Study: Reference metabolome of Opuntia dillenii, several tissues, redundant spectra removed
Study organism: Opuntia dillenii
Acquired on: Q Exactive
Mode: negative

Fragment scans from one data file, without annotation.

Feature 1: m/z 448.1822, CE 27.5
59.013 11
61.987 100
71.013 3
269.140 2

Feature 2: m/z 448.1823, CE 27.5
59.013 8
61.987 100
71.013 2

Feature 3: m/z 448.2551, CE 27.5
59.012 60
61.987 82
78.958 49
96.968 9
99.924 8
116.927 20
152.995 100
168.167 8
333.204 8
357.908 7
412.164 17

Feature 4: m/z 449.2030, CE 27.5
57.033 3
59.013 97
61.987 4
71.012 22
85.028 7
89.023 18
99.044 11
101.023 12
113.023 7
119.034 5
165.127 3
207.138 8
209.118 26
225.148 10
229.043 2
251.129 4
266.831 2
269.139 100
270.143 10
287.152 2
444.478 2
449.202 70

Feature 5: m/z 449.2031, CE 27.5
59.013 100
71.012 15
73.028 4
75.008 5
85.028 5
89.023 6
101.023 9
113.023 5
115.003 3
119.034 2
161.045 5
225.149 4
227.129 5
269.139 5
287.142 4
389.176 2
389.222 5
449.196 20

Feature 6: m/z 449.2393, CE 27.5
55.017 3
59.013 100
61.987 16
71.013 40
72.992 4
73.028 13
83.013 5
85.028 16
89.023 25
95.013 3
99.007 4
101.023 31
111.007 3
113.023 15
119.034 13
143.034 4
153.091 3
159.029 3
161.045 13
179.055 10
287.222 4
389.218 16

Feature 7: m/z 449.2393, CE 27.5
59.013 100
61.987 2
71.013 8
73.028 3
85.028 4
101.023 7
113.023 3
161.045 2
347.207 4
449.239 68

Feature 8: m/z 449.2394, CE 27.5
59.013 100
71.013 12
73.028 4
75.007 5
85.028 3
89.023 4
101.023 7
113.023 5
115.002 2
161.045 6
225.149 3
227.129 2
257.036 2
269.139 6
286.040 2
389.220 7

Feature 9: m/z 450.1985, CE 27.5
59.013 35
61.987 100
71.013 5
89.023 2
101.023 5
161.046 2
331.178 3
349.188 3

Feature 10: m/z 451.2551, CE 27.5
59.013 100
61.987 10
71.013 71
72.992 5
73.028 18
83.012 6
85.028 19
87.008 5
88.987 4
89.023 58
95.013 5
101.023 40
103.039 4
113.023 23
119.034 26
125.023 4
131.034 4
143.034 6
161.045 9
179.055 16
289.202 28
451.256 63

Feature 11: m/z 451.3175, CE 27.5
59.013 100
78.958 3
81.033 4
83.049 12
391.297 38
392.299 6

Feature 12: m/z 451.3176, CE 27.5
59.012 100
78.958 2
81.033 4
83.049 15
391.297 40
392.299 5

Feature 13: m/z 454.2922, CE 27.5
61.987 100

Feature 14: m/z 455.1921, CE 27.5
57.033 29
59.013 12
61.987 2
71.012 3
99.044 21
101.023 8
125.023 11
149.096 100
150.099 6
161.045 2

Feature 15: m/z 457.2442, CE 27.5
59.013 100
71.013 18
73.028 7
83.013 2
85.028 6
89.023 9
101.023 12
103.039 3
113.023 9
119.034 3
125.023 3
149.097 4
161.044 3
397.224 4
415.235 4

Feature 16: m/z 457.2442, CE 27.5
59.013 100
71.013 11
73.028 3
85.028 4
89.023 4
101.023 7
113.023 4
149.096 2
161.045 3
397.224 2
415.235 2

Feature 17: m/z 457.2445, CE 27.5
59.013 100
71.013 15
73.028 8
83.013 3
85.028 4
89.023 5
101.023 8
113.023 10
119.034 2
161.045 2

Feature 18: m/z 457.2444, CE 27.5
59.013 100
71.013 14
73.028 7
83.013 3
85.028 6
89.023 2
101.023 10
113.023 6
161.045 4
253.181 7
397.223 19
398.226 2
415.234 15
416.237 2

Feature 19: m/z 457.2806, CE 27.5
59.013 21
61.987 9
65.064 7
71.012 10
89.023 15
116.978 9
146.985 8
175.991 8
179.057 11
277.217 100
278.221 11

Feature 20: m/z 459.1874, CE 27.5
59.013 100
71.013 5
101.023 4
113.023 2
121.029 3
139.076 4
357.156 2
399.163 4

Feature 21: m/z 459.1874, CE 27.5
59.013 100
71.013 2
72.992 2
399.166 4

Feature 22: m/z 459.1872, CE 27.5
59.013 100
71.013 12
73.028 4
85.028 4
89.023 8
99.008 3
101.023 8
113.023 4
121.028 11
149.045 3
161.045 3
327.146 4
399.165 3
459.186 6

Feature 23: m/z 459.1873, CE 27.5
59.013 100
71.013 10
73.028 4
85.028 3
89.023 8
99.008 2
101.023 7
113.023 4
121.028 15
149.045 4
161.045 3
327.145 4
357.156 2
399.165 5
459.188 7

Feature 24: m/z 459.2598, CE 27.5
59.012 100
61.987 2
121.028 3
293.176 3
325.202 8

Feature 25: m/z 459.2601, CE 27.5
59.013 100
71.013 10
73.028 5
85.028 5
89.023 4
101.023 6
113.023 7
161.045 2
255.197 3
399.239 12
417.252 7

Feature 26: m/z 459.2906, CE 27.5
107.050 17
163.112 77
283.170 30
295.167 16
394.193 16
397.784 18
459.289 100

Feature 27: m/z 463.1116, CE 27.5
59.012 2
78.958 7
149.000 33
194.988 100
195.991 3
227.201 3
463.112 58

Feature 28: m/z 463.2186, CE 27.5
59.013 89
71.013 83
72.992 5
73.028 13
75.007 5
83.013 7
85.028 21
87.007 5
89.023 100
99.008 9
101.023 50
113.023 29
119.034 29
125.023 6
131.034 26
143.034 9
149.045 55
161.044 12
179.055 14
191.055 12
331.176 12
463.212 23

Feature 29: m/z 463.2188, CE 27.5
59.013 63
71.013 72
72.992 7
73.028 20
75.007 100
78.958 6
83.013 8
85.028 22
87.008 5
89.023 48
99.008 9
101.023 41
113.023 17
119.034 7
125.024 6
131.034 14
149.045 21
161.045 15
191.055 8
331.176 16
403.199 5
463.218 42

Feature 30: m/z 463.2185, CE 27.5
59.012 66
71.012 81
73.028 27
83.012 10
85.028 29
89.023 60
99.008 24
101.023 68
113.023 23
119.034 7
125.023 10
131.034 10
149.045 33
151.002 8
161.045 26
191.055 10
233.066 9
271.025 10
300.027 17
301.035 24
331.176 52
463.218 100

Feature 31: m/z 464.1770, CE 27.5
59.012 24
61.987 100
71.012 3
71.082 6
78.958 42
96.959 5
96.969 3
101.023 3
110.950 3
113.023 4
115.002 4
152.995 18
193.084 4
229.144 5
242.267 3
266.003 3
367.315 3
461.489 3

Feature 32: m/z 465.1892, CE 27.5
78.958 100
96.968 9
152.995 88
171.005 4
447.177 2
465.190 24

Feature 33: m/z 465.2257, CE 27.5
59.012 2
78.958 51
96.968 7
152.995 100
171.005 5
465.225 14

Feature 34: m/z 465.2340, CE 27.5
59.013 100
70.026 5
71.012 8
73.028 3
85.028 3
89.023 4
101.023 7
113.023 4
161.045 3
345.191 4
363.202 14
364.204 2
405.213 4

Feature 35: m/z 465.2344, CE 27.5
59.013 100
71.013 8
89.018 3
89.023 12
90.102 3
101.023 6
113.023 4
119.034 5
123.144 3
170.038 3
179.055 5
218.035 3
334.338 3
405.211 4

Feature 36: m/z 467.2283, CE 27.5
59.012 5
71.013 7
72.992 15
75.007 7
87.008 3
99.007 7
112.987 9
113.995 3
115.003 4
135.029 13
142.998 15
156.006 4
173.008 8
174.016 100
175.023 6
293.212 13
305.212 12
345.207 5
349.200 11
371.185 7
407.213 3
449.218 5

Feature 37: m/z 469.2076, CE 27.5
59.012 100

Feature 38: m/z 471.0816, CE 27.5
59.012 12
71.013 14
79.956 60
80.964 98
94.980 23
106.980 7
109.028 11
148.990 10
152.986 11
153.018 13
164.985 22
193.050 9
225.007 41
299.045 27
317.055 100
318.059 8
411.060 8
421.083 44
437.075 39
453.072 7
454.078 8
471.081 12

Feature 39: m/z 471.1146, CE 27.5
59.013 9
71.012 4
85.028 3
101.024 3
113.023 2
121.029 7
128.034 5
134.036 3
135.044 5
139.003 3
149.024 30
152.010 9
163.039 6
164.047 20
165.018 3
169.050 3
179.070 7
193.014 19
193.050 5
208.037 38
223.061 100
224.065 6

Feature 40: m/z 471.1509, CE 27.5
59.013 8
71.013 4
89.023 7
121.028 2
133.050 7
134.036 47
135.040 2
137.024 9
139.039 2
149.060 15
178.026 30
179.030 2
193.050 100
194.053 7
223.060 2
337.092 3
355.104 4

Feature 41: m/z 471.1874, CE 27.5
59.012 100
61.987 12
71.012 38
72.094 8
73.028 23
83.012 11
83.049 8
85.028 11
89.023 16
101.023 19
113.023 19
119.034 7
134.036 8
151.944 7
193.050 31
205.123 8
226.066 6
411.204 10
471.192 13

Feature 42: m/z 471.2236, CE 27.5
57.033 4
59.012 100
61.987 3
71.013 19
73.028 12
83.012 3
85.028 4
89.023 4
101.023 15
113.023 6
161.044 4
205.122 3
207.138 4
249.113 4
249.149 3
339.144 3
471.226 9

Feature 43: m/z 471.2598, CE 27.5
59.013 96
61.987 30
71.012 100
72.992 7
75.007 7
85.028 8
89.023 91
89.875 5
101.023 25
113.023 22
119.034 17
161.045 5
165.127 18
179.055 15
198.155 5
247.206 11
291.167 9
291.197 100
292.199 12

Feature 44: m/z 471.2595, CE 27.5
59.013 100
61.987 35
71.013 62
89.023 83
101.023 19
119.034 19
121.101 15
168.188 13
291.196 84
313.181 16
408.168 15

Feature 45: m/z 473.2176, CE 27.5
50.983 3
59.013 72
61.987 100
76.887 3
78.958 5
81.983 3
134.046 10
314.059 5
341.079 93
341.120 7
342.080 6
353.295 4
410.149 22
411.155 4

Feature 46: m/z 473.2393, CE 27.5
59.013 100
71.013 3
73.028 2
101.023 2

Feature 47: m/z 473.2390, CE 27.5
59.013 100
71.013 24
72.992 2
73.028 5
85.028 7
89.023 15
101.023 13
113.023 8
115.003 2
119.034 7
125.023 6
133.028 12
149.096 7
161.044 5
177.019 11
179.055 2
207.139 2
221.067 2
323.100 3
413.219 3
431.231 3
473.238 9

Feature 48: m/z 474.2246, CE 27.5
59.013 44
71.013 13
73.028 4
82.029 20
83.012 2
85.028 4
89.023 8
101.023 9
110.023 3
111.032 4
113.024 5
119.034 4
119.049 3
128.034 4
130.086 100
137.060 17
151.050 2
179.082 14
271.061 6
336.156 41
337.160 4
415.233 7

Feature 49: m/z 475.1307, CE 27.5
71.013 16
75.911 5
95.125 4
95.947 5
115.003 34
133.013 100
133.049 6
268.153 5
361.876 6

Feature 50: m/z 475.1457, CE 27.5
59.013 63
71.013 66
85.028 16
87.007 6
89.023 60
91.018 19
93.033 16
97.028 6
101.023 40
113.023 25
119.013 9
119.034 25
121.028 15
125.023 23
131.034 6
137.023 11
143.034 7
151.039 100
161.045 10
179.055 9
221.066 14
323.099 7

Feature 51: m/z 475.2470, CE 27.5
59.013 29
71.012 14
89.906 6
101.024 9
111.859 7
122.083 8
192.909 6
194.076 6
202.949 6
277.217 100
278.220 10
319.227 7
418.081 7

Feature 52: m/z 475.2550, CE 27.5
57.033 4
59.013 100
71.013 22
73.028 7
83.013 3
85.028 8
87.008 2
89.023 8
99.008 2
99.044 3
101.023 16
113.023 12
119.034 4
125.024 2
137.024 2
161.045 11
415.234 29
416.237 4
433.244 7

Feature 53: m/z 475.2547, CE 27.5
59.012 100
71.012 7
73.028 2
89.023 4
101.023 4
113.023 3
415.234 3

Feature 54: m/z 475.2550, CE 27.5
59.013 100
71.013 12
72.992 2
73.028 4
83.012 2
85.028 5
89.023 4
101.023 12
113.023 6
161.044 7
415.234 19
416.237 4
459.225 5
475.252 3

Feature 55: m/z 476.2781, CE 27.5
78.958 100
96.968 8
152.995 17
171.006 19
279.233 2
476.278 57

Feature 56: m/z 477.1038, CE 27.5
59.013 58
71.013 31
73.028 8
85.028 9
89.023 17
99.008 6
101.023 19
113.023 10
149.044 6
161.045 8
243.029 15
255.030 20
271.025 46
299.020 13
300.027 100
301.031 10
314.043 6
315.051 83
316.053 7
345.192 9
417.252 8
477.104 35

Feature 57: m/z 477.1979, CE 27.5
59.013 92
61.987 10
71.013 66
72.992 19
73.028 17
85.028 19
87.007 9
88.003 9
88.987 57
89.023 100
101.023 40
113.023 18
120.995 18
131.034 20
149.045 11
163.039 8
178.063 9
183.102 16
191.055 10
193.086 12
301.036 15
477.195 64

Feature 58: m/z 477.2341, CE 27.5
59.013 93
71.013 100
72.992 7
73.028 22
83.013 10
85.028 32
87.008 7
89.023 71
95.013 8
96.959 7
99.007 8
101.023 77
113.023 42
119.034 34
125.024 4
131.034 9
143.034 11
159.029 5
161.045 30
179.055 46
221.066 20
477.229 11

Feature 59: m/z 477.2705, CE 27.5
55.018 5
59.013 87
71.013 100
72.992 6
73.028 22
83.013 11
85.028 34
87.007 7
89.023 60
95.013 7
99.008 6
101.023 81
113.023 43
119.034 27
131.034 5
143.034 10
159.029 5
161.045 33
179.055 29
221.066 11
315.182 5
417.249 24

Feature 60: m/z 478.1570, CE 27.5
59.013 9
61.987 100
71.013 7
73.028 11
78.958 2
83.013 3
101.024 5
152.996 2
167.107 8
191.108 3
209.119 2

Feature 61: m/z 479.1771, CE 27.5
59.013 100
61.987 19
71.013 59
72.992 18
85.028 17
87.008 9
89.023 38
99.044 13
101.023 34
113.023 24
119.034 17
123.080 8
151.003 8
175.039 8
175.112 10
179.055 11
207.102 7
299.019 8
299.114 11
387.167 11
399.101 26
479.177 34

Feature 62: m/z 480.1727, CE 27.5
59.013 44
61.987 100
71.013 10
75.008 4
85.028 4
89.023 5
101.023 7
243.029 7
244.034 9
245.035 6
246.038 6
271.024 6
272.026 10
273.030 9
274.034 7
286.045 6
287.048 5
288.051 4
300.024 3
315.047 8
316.049 8
317.054 11

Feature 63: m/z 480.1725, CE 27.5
59.013 54
60.016 2
61.987 100
71.012 19
73.028 5
85.028 6
89.023 6
101.024 11
113.023 5
118.074 2
119.034 3
149.044 2
193.050 3
288.067 2
305.894 3
360.927 2
